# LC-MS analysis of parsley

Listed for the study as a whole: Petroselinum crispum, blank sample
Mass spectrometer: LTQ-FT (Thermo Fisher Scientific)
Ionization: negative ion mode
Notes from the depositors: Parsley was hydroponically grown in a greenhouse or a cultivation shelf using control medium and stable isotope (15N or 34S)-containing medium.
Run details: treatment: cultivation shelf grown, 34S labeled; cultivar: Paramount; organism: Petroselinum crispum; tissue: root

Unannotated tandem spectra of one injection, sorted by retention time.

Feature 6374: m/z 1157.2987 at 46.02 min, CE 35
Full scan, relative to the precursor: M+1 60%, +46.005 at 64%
m/z: 563.175; 592.981; 622.230; 681.892; 697.111; 819.096; 862.284; 877.422; 1059.875; 1109.465; 1112.933; 1113.882; 1121.176; 1138.997; 1142.523
relative abundance: 100; 36; 12; 11; 11; 6; 8; 7; 8; 19; 17; 32; 6; 18; 19

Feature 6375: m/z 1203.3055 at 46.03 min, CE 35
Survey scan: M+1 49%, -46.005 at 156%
m/z: 559.196; 911.473; 933.262; 980.247; 986.975; 1016.610; 1040.359; 1055.434; 1154.165; 1159.592; 1183.595; 1184.539
relative abundance: 56; 28; 21; 40; 52; 13; 23; 19; 36; 37; 21; 100

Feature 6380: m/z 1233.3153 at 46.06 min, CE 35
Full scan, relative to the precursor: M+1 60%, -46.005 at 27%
m/z: 617.272; 644.417; 725.448; 801.512; 831.285; 933.107; 1070.621; 1101.501; 1111.044; 1213.078
relative abundance: 22; 20; 50; 24; 31; 13; 37; 19; 100; 16

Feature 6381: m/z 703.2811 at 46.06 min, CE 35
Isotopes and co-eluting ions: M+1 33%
m/z: 233.153; 377.207; 395.276; 509.320; 527.376; 641.404; 643.359; 685.334
relative abundance: 11; 9; 27; 30; 100; 10; 8; 50

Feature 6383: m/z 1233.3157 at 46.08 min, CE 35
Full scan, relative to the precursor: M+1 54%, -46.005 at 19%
m/z: 747.448; 831.447; 924.430; 938.644; 962.671; 963.312; 1056.657; 1099.971; 1130.553; 1203.463
relative abundance: 29; 49; 14; 56; 31; 56; 72; 100; 69; 20

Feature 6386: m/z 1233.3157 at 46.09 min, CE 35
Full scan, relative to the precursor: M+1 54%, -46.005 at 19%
m/z: 703.369; 877.270; 965.333; 1048.306; 1071.256; 1101.641; 1213.609; 1214.538; 1215.246; 1216.803
relative abundance: 51; 22; 49; 10; 100; 21; 13; 51; 32; 39

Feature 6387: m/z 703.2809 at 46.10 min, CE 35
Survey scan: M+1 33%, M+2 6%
m/z: 233.243; 377.275; 395.287; 509.346; 527.340; 641.428; 643.324; 685.343
relative abundance: 9; 5; 29; 27; 100; 9; 9; 66

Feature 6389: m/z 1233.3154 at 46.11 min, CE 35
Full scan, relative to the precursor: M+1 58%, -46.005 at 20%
m/z: 831.364; 925.110; 932.921; 1141.884; 1173.551; 1212.408; 1213.139
relative abundance: 53; 100; 25; 12; 25; 38; 42

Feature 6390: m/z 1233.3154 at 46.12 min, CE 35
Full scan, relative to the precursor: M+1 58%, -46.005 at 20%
m/z: 520.263; 793.108; 895.576; 908.800; 933.607; 1102.644; 1214.356; 1216.646
relative abundance: 34; 28; 22; 22; 12; 100; 33; 16

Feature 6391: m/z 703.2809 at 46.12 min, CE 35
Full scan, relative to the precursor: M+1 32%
m/z: 233.198; 377.290; 395.285; 509.402; 527.359; 641.428; 643.399; 685.330
relative abundance: 13; 5; 28; 37; 100; 14; 7; 54

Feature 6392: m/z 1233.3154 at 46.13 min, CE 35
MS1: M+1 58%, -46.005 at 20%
m/z: 569.101; 643.014; 711.231; 736.364; 1131.337; 1190.659; 1203.375; 1217.042
relative abundance: 12; 20; 22; 20; 17; 100; 43; 42

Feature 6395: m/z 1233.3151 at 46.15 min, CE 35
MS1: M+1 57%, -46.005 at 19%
m/z: 669.281; 727.359; 737.298; 977.480; 1012.976; 1102.337; 1144.286; 1201.536
relative abundance: 28; 28; 38; 100; 28; 35; 62; 40

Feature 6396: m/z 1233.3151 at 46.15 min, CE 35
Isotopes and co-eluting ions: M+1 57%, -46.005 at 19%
m/z: 417.251; 426.212; 638.560; 657.199; 683.378; 814.342; 879.269; 932.466; 934.275; 953.691; 960.467; 1007.910; 1060.918; 1111.498; 1159.449; 1174.474; 1175.488; 1191.809; 1214.433; 1216.632
relative abundance: 36; 27; 34; 18; 30; 31; 22; 8; 22; 46; 26; 19; 23; 33; 40; 23; 25; 100; 99; 30

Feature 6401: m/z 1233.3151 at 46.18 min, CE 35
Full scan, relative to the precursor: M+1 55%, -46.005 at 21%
m/z: 459.225; 515.503; 549.358; 558.902; 667.612; 720.209; 911.550; 934.609; 1085.186; 1146.194; 1191.228; 1204.377; 1215.248; 1216.951
relative abundance: 39; 83; 45; 59; 100; 41; 29; 53; 64; 35; 64; 93; 54; 81

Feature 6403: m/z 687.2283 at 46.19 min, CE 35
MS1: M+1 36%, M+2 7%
m/z: 311.102; 507.224; 657.287
relative abundance: 100; 68; 5

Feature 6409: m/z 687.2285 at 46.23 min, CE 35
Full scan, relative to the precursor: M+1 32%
m/z: 311.099; 507.220
relative abundance: 100; 70

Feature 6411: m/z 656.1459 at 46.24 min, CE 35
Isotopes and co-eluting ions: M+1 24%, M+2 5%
m/z: 447.362; 448.327; 457.418; 463.239; 593.303
relative abundance: 22; 6; 6; 7; 100

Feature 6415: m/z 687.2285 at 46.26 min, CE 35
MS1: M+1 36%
m/z: 311.089; 507.223
relative abundance: 100; 73

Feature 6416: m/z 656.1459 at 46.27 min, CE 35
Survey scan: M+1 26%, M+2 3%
m/z: 310.163; 310.980; 325.299; 447.246; 448.308; 479.248; 582.235; 593.251; 612.488; 638.412
relative abundance: 13; 6; 17; 29; 16; 7; 9; 100; 11; 15

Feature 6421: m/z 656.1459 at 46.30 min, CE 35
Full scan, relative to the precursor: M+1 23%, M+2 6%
m/z: 279.965; 281.087; 287.091; 294.233; 295.164; 296.205; 297.133; 310.335; 311.275; 313.284; 314.336; 324.941; 325.674; 326.378; 343.159; 412.887; 417.154; 427.133; 429.272; 445.299; 447.232; 448.203; 457.033; 480.387; 485.194; 494.492; 565.435; 593.321; 637.174; 638.372; 640.195
relative abundance: 16; 4; 5; 11; 18; 13; 8; 6; 11; 12; 9; 25; 8; 34; 5; 8; 4; 5; 8; 8; 35; 9; 4; 5; 5; 7; 5; 100; 9; 18; 7

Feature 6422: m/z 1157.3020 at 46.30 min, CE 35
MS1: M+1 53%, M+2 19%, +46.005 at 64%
m/z: 563.264; 593.232; 658.293; 706.444; 755.382; 764.819; 803.415; 872.306; 905.461; 979.463; 994.219; 1005.584; 1094.782; 1109.470; 1113.551; 1138.212; 1142.584
relative abundance: 99; 59; 33; 16; 6; 11; 25; 6; 13; 39; 17; 98; 33; 61; 100; 42; 81

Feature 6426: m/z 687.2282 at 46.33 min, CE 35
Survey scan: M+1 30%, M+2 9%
m/z: 311.112; 312.125; 507.268; 508.244
relative abundance: 100; 23; 51; 33

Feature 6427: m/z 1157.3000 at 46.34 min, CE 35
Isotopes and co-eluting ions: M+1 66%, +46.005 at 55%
m/z: 377.364; 548.819; 563.306; 569.393; 593.373; 598.265; 679.378; 725.438; 735.410; 814.964; 825.676; 829.483; 899.367; 943.244; 961.204; 993.377; 994.584; 1015.336; 1137.635; 1138.632; 1139.543
relative abundance: 28; 8; 100; 14; 37; 11; 22; 23; 7; 12; 50; 9; 35; 43; 35; 15; 22; 11; 21; 31; 19

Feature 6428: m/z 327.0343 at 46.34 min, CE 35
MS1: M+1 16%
m/z: 245.117
relative abundance: 100

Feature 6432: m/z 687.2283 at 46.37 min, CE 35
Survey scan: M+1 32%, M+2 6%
m/z: 311.107; 312.128; 507.200; 508.269
relative abundance: 100; 16; 55; 18

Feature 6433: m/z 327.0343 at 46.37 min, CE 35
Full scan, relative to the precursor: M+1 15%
m/z: 245.108
relative abundance: 100

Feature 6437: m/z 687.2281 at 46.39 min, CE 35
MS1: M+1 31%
m/z: 311.121; 312.110; 507.252; 508.205
relative abundance: 100; 33; 54; 40

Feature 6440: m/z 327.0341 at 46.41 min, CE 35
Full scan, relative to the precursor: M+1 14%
m/z: 245.077
relative abundance: 100

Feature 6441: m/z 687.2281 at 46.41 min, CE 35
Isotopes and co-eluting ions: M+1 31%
m/z: 311.142; 312.125; 313.128; 507.273; 508.244; 509.230
relative abundance: 100; 78; 27; 30; 72; 33

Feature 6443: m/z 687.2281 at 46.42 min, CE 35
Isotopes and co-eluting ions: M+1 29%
m/z: 311.147; 312.115; 313.196; 507.291; 508.249; 509.288
relative abundance: 100; 85; 23; 36; 69; 39

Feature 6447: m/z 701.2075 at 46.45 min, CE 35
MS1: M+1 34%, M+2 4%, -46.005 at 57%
m/z: 297.065; 311.090; 489.201; 493.174; 507.266; 597.339; 639.408; 657.290; 669.398; 683.322
relative abundance: 4; 100; 4; 10; 73; 15; 8; 20; 4; 13

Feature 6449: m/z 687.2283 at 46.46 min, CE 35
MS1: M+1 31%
m/z: 311.091; 312.125; 313.224; 507.272; 508.221; 509.348
relative abundance: 100; 86; 39; 28; 73; 57

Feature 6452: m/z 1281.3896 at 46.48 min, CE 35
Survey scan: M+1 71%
m/z: 761.274; 815.503; 1219.750; 1263.519
relative abundance: 100; 27; 96; 18

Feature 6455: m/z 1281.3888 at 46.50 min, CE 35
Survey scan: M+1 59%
m/z: 987.128
relative abundance: 100

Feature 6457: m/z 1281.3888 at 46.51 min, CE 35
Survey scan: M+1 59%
m/z: 603.967; 624.456
relative abundance: 100; 86

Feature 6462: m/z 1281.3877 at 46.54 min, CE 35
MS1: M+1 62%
m/z: 1246.463
relative abundance: 100

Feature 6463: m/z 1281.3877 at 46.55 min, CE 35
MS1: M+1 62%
m/z: 653.422; 1085.299; 1118.256
relative abundance: 100; 55; 21

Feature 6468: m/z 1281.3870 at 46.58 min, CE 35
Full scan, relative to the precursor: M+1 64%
m/z: 923.896
relative abundance: 100

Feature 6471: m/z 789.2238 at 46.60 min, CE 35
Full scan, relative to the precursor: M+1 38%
m/z: 327.062; 399.165; 417.198; 591.211; 592.253; 593.333; 607.303; 647.333; 665.355; 741.255; 757.222; 771.385
relative abundance: 5; 64; 35; 47; 100; 72; 7; 18; 10; 8; 5; 23

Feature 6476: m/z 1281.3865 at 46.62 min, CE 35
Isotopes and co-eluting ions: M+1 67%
m/z: 952.154; 1238.654; 1266.210
relative abundance: 100; 33; 23
